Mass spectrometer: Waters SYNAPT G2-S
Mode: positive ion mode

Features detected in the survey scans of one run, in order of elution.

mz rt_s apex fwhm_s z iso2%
276.884 18 2.9e2 16 - -
247.884 18 2.3e2 16 - -
369.835 18 2.2e2 16 - -
171.150 34 1.4e3 33 - -
258.980 46 2.5e3 12 - -
332.096 46 2.4e3 29 - -
114.056 46 2.4e3 12 - -
186.113 46 1.5e3 20 - -
187.058 46 1.5e3 17 - -
157.062 46 1.3e3 12 - -
111.056 46 1.2e3 20 - -
205.069 46 1.2e3 17 - -
123.056 46 1.0e3 29 - -
129.067 46 1.0e3 17 - -
263.111 46 5.3e2 24 - -
176.068 51 2.0e3 17 - -
314.085 51 1.5e3 29 - -
227.065 51 1.1e3 20 - -
283.165 51 1.1e3 20 - -
248.113 51 9.6e2 17 - -
364.064 51 7.1e2 20 - -
154.087 51 6.0e2 41 - -
309.083 51 5.6e2 53 - -
269.075 54 2.5e3 20 - -
137.060 54 1.9e3 15 - -
231.098 54 1.3e3 20 - -
196.060 54 7.8e2 40 - -
344.090 54 7.1e2 15 - -
142.940 54 7.1e2 20 - -
248.150 59 2.2e3 20 - -
128.071 59 1.9e3 29 - -
158.093 59 1.6e3 20 - -
220.120 59 1.4e3 20 - -
328.958 59 1.3e3 23 - -
228.086 59 1.1e3 20 - -
124.992 59 1.0e3 25 - -
261.988 59 8.1e2 25 - -
172.041 59 7.7e2 20 - -
363.028 59 7.1e2 23 - -
308.084 59 7.0e2 25 - -
173.962 59 6.7e2 16 - -
176.042 59 6.4e2 40 - -
311.074 63 2.1e3 23 - -
222.074 63 1.8e3 20 - -
306.155 63 1.7e3 20 - -
199.108 63 1.6e3 28 - -
197.007 63 1.6e3 16 - -
136.932 63 1.6e3 40 - -
240.084 63 1.5e3 15 - -
241.095 63 1.4e3 15 - -
313.083 63 1.4e3 25 - -
172.097 63 1.3e3 28 - -
227.140 63 1.2e3 20 - -
269.161 63 1.2e3 15 - -
185.103 63 1.2e3 28 - -
242.077 63 7.0e2 16 - -
162.077 63 5.6e2 33 - -
128.047 63 4.9e2 15 - -
184.098 66 2.4e3 20 - -
357.104 66 2.3e3 20 - -
303.070 66 2.1e3 20 - -
263.075 66 1.1e3 40 - -
230.140 66 1.1e3 15 - -
213.037 66 1.0e3 16 - -
272.112 66 5.8e2 15 - -
153.055 71 2.3e3 25 - -
143.035 71 2.1e3 16 - -
194.118 71 2.1e3 13 - -
181.098 71 1.9e3 23 - -
213.124 71 1.6e3 32 - -
185.080 71 1.4e3 16 - -
229.033 71 1.4e3 28 - -
311.124 71 1.4e3 20 - -
300.051 71 1.1e3 28 - -
287.101 71 1.1e3 57 - -
256.095 71 1.1e3 20 - -
288.120 71 1.0e3 13 - -
366.178 71 9.2e2 28 - -
152.058 71 9.0e2 16 - -
213.088 71 8.7e2 32 - -
197.092 71 4.7e2 25 - -
283.141 74 2.3e3 23 - -
307.961 74 2.3e3 12 - -
129.056 74 2.2e3 23 - -
171.064 74 1.9e3 20 - -
212.030 74 1.8e3 12 - -
180.983 74 1.3e3 32 - -
406.096 74 8.8e2 28 - -
213.074 74 8.0e2 40 - -
211.058 74 8.0e2 28 - -
137.988 74 7.6e2 40 - -
273.059 74 6.7e2 48 - -
369.078 74 5.7e2 23 - -
180.103 79 2.2e3 16 - -
196.097 79 2.1e3 16 - -
384.188 79 2.0e3 25 - -
113.965 79 1.0e3 40 - -
237.087 79 7.3e2 16 - -
283.127 79 7.1e2 20 - -
411.025 79 6.8e2 20 - -
